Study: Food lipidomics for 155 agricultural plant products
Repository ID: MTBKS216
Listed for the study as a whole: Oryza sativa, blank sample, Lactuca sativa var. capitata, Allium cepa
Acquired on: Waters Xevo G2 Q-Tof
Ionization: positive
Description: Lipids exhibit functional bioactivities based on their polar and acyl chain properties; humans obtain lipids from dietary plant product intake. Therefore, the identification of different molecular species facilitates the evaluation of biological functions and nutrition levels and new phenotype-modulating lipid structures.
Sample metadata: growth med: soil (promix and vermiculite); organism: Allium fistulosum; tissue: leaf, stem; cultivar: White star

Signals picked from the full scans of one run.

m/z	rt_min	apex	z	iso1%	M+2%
573.4863	11.95	2.8e2	-	-	-
207.1626	11.95	4.0e2	-	-	-
970.9423	11.96	6.0e2	1	88	-
688.4868	11.96	3.5e2	-	-	-
873.6035	11.96	2.9e2	-	-	-
970.9551	11.97	6.2e2	-	-	-
946.9552	11.97	3.8e2	-	-	-
338.3391	11.97	3.2e2	-	-	-
147.9337	11.98	8.2e2	-	-	-
111.0918	11.98	4.6e2	-	-	-
392.2835	11.98	4.6e2	-	-	-
758.5579	11.98	3.8e2	-	-	-
241.1966	11.98	2.9e2	-	-	-
190.9602	11.99	7.8e2	-	-	-
1008.9488	12.00	4.0e2	-	-	-
1391.2929	12.00	3.6e2	-	-	-
971.9651	12.01	3.0e2	-	-	-
758.5696	12.02	3.7e2	-	-	-
392.2890	12.02	5.7e2	-	-	-
118.0872	12.02	4.9e2	-	-	-
149.0219	12.03	1.1e3	1	16	-
688.4869	12.04	5.1e2	-	-	-
716.5056	12.04	3.0e2	-	-	-
871.5625	12.04	7.8e2	1	53	-
199.1658	12.04	3.6e2	-	-	-
720.4533	12.05	3.1e2	-	-	-
673.4654	12.05	3.1e2	-	-	-
129.1078	12.05	3.7e2	-	-	-
241.7049	12.05	3.3e2	-	-	-
536.4310	12.05	3.1e2	-	-	-
147.9356	12.05	8.3e2	-	-	-
714.5033	12.05	6.0e2	-	-	-
169.1323	12.05	3.5e2	-	-	-
690.5050	12.06	5.7e2	-	-	-
688.5017	12.07	7.3e2	-	-	-
279.1573	12.07	3.2e2	-	-	-
207.1604	12.07	4.2e2	-	-	-
946.9618	12.07	3.4e2	-	-	-
537.4483	12.07	3.0e2	-	-	-
188.9533	12.08	4.2e2	-	-	-
129.1009	12.08	3.9e2	-	-	-
190.9568	12.09	7.7e2	-	-	-
171.1488	12.09	3.9e2	-	-	-
241.2055	12.09	3.2e2	-	-	-
970.9771	12.09	2.9e2	-	-	-
170.1292	12.09	1.2e3	-	-	-
714.4930	12.09	5.3e2	-	-	-
279.1680	12.09	3.2e2	-	-	-
149.0239	12.10	1.1e3	-	-	-
188.9589	12.11	7.6e2	-	-	-
392.2772	12.11	6.8e2	-	-	-
872.5748	12.11	6.4e2	-	-	-
688.4926	12.11	5.3e2	-	-	-
207.1574	12.11	4.6e2	-	-	-
715.4998	12.11	3.4e2	-	-	-
391.2832	12.12	1.5e3	-	-	-
167.0337	12.12	4.3e2	-	-	-
111.0948	12.13	4.7e2	-	-	-
894.5488	12.13	4.3e2	-	-	-
758.5790	12.13	4.0e2	-	-	-
188.1987	12.13	3.5e2	-	-	-
450.3643	12.13	3.8e2	-	-	-
695.4840	12.14	3.1e2	-	-	-
241.2086	12.14	2.8e2	-	-	-
149.9310	12.14	1.1e3	-	-	-
171.1489	12.14	5.1e2	-	-	-
855.9004	12.14	4.1e2	-	-	-
1205.0940	12.14	3.6e2	-	-	-
169.1321	12.14	3.2e2	-	-	-
871.5645	12.15	8.8e2	-	-	-
970.9352	12.15	3.3e2	-	-	-
118.0832	12.15	2.9e2	-	-	-
139.1265	12.15	2.8e2	-	-	-
167.0312	12.16	3.8e2	-	-	-
719.4566	12.16	3.2e2	-	-	-
961.9414	12.17	4.8e2	-	-	-
207.1593	12.17	2.9e2	-	-	-
960.9515	12.17	7.8e2	-	-	-
872.5929	12.17	3.7e2	-	-	-
893.5534	12.17	3.1e2	-	-	-
279.1573	12.18	4.1e2	-	-	-
1051.7939	12.18	3.5e2	-	-	-
714.4887	12.18	3.2e2	-	-	-
536.4280	12.19	7.6e2	-	-	-
427.3752	12.19	5.2e2	-	-	-
338.3419	12.19	5.0e2	-	-	-
1205.0560	12.19	3.7e2	-	-	-
338.3363	12.19	5.3e2	-	-	-
893.5262	12.19	3.8e2	-	-	-
960.9422	12.20	7.6e2	1	79	-
1011.9526	12.20	3.8e2	-	-	-
714.5153	12.21	5.6e2	-	-	-
392.2884	12.21	5.5e2	-	-	-
125.1085	12.21	3.3e2	-	-	-
712.4673	12.21	2.8e2	-	-	-
536.4385	12.21	3.3e2	-	-	-
871.5773	12.22	6.9e2	-	-	-
241.2016	12.22	3.6e2	-	-	-
970.9245	12.22	9.5e2	1	93	-
1062.8251	12.22	2.8e2	-	-	-
691.4997	12.23	3.5e2	-	-	-
871.5575	12.24	4.3e2	-	-	-
690.4874	12.24	4.1e2	-	-	-
716.5240	12.24	3.0e2	-	-	-
190.9596	12.24	7.5e2	-	-	-
171.1511	12.24	4.6e2	-	-	-
427.3770	12.24	3.3e2	-	-	-
688.4938	12.24	5.1e2	-	-	-
690.5171	12.24	4.9e2	-	-	-
971.9398	12.24	4.3e2	1	68	-
872.5795	12.25	5.0e2	-	-	-
449.3340	12.25	2.8e2	-	-	-
130.0485	12.25	2.9e2	-	-	-
413.2523	12.26	4.9e2	-	-	-
714.5163	12.26	4.7e2	-	-	-
167.0342	12.26	6.0e2	-	-	-
188.9606	12.27	6.7e2	-	-	-
970.9095	12.27	4.7e2	-	-	-
241.2041	12.27	3.2e2	-	-	-
971.9286	12.28	5.2e2	-	-	-
714.5068	12.29	5.9e2	-	-	-
893.5432	12.29	4.9e2	1	63	-
758.5469	12.29	2.8e2	-	-	-
1387.2970	12.29	5.3e2	-	-	-
871.5706	12.30	8.5e2	-	-	-
111.0898	12.30	5.1e2	-	-	-
241.2007	12.30	3.2e2	-	-	-
688.4877	12.31	4.7e2	-	-	-
872.5671	12.32	4.0e2	-	-	-
782.5732	12.32	2.8e2	-	-	-
170.1209	12.32	8.5e2	-	-	-
688.4983	12.32	5.4e2	-	-	-
715.4874	12.33	4.3e2	-	-	-
190.9580	12.33	1.0e3	-	-	-
690.5147	12.34	7.3e2	-	-	-
758.5756	12.35	5.9e2	-	-	-
872.5768	12.35	4.1e2	-	-	-
695.4634	12.35	3.8e2	-	-	-
171.1539	12.35	3.5e2	-	-	-
714.4943	12.35	3.3e2	-	-	-
170.1317	12.35	1.2e3	-	-	-
149.9287	12.37	8.7e2	-	-	-
207.1576	12.37	2.9e2	-	-	-
125.1064	12.37	2.9e2	-	-	-
129.1015	12.38	7.4e2	-	-	-
893.5421	12.38	5.7e2	1	84	-
782.5823	12.38	3.4e2	-	-	-
188.9579	12.38	8.4e2	-	-	-
241.1994	12.38	3.2e2	-	-	-
871.5511	12.38	7.0e2	-	-	-
147.9322	12.39	1.1e3	-	-	-
871.5681	12.39	7.4e2	-	-	-
392.2855	12.39	4.6e2	-	-	-
139.1239	12.39	4.1e2	-	-	-
171.1430	12.39	3.5e2	-	-	-
199.1675	12.40	3.4e2	-	-	-
111.0941	12.40	3.7e2	-	-	-
782.5721	12.41	3.5e2	-	-	-
719.4482	12.41	8.7e2	-	-	-
536.4324	12.41	3.3e2	-	-	-
758.5617	12.41	3.0e2	1	68	-
688.4846	12.42	4.6e2	-	-	-
391.2841	12.44	1.4e3	-	-	-
714.5114	12.46	5.6e2	1	55	58
710.4715	12.46	4.2e2	-	-	-
241.2032	12.46	4.1e2	-	-	-
413.2718	12.47	3.0e2	-	-	-
207.1567	12.47	4.3e2	-	-	-
714.5207	12.48	4.2e2	-	-	-
536.4341	12.48	2.9e2	-	-	-
171.1490	12.49	3.2e2	-	-	-
392.2916	12.49	6.6e2	-	-	-
338.3428	12.50	3.6e2	-	-	-
170.1279	12.51	1.4e3	-	-	-
188.9553	12.51	8.7e2	-	-	-
188.9590	12.51	7.4e2	-	-	-
690.5150	12.51	6.3e2	-	-	-
149.0216	12.51	5.9e2	-	-	-
688.4988	12.51	4.0e2	-	-	-
190.9571	12.52	7.8e2	-	-	-
871.5543	12.52	4.7e2	-	-	-
167.0327	12.52	3.8e2	-	-	-
149.0258	12.53	8.6e2	-	-	-
392.2857	12.53	5.5e2	-	-	-
871.5738	12.53	5.9e2	-	-	-
715.4985	12.53	3.2e2	-	-	-
894.5203	12.54	3.0e2	-	-	-
188.9524	12.54	6.9e2	-	-	-
535.4313	12.54	4.2e2	-	-	-
872.5900	12.54	3.7e2	-	-	-
695.4541	12.54	5.0e2	-	-	-
111.0938	12.54	3.2e2	-	-	-
156.1147	12.55	3.4e2	-	-	-
697.4803	12.55	3.1e2	-	-	-
149.9303	12.55	1.4e3	-	-	-
170.1330	12.55	5.6e2	-	-	-
147.9314	12.56	1.2e3	-	-	-
872.5766	12.56	4.0e2	-	-	-
209.0809	12.56	3.2e2	-	-	-
188.9574	12.56	7.7e2	-	-	-
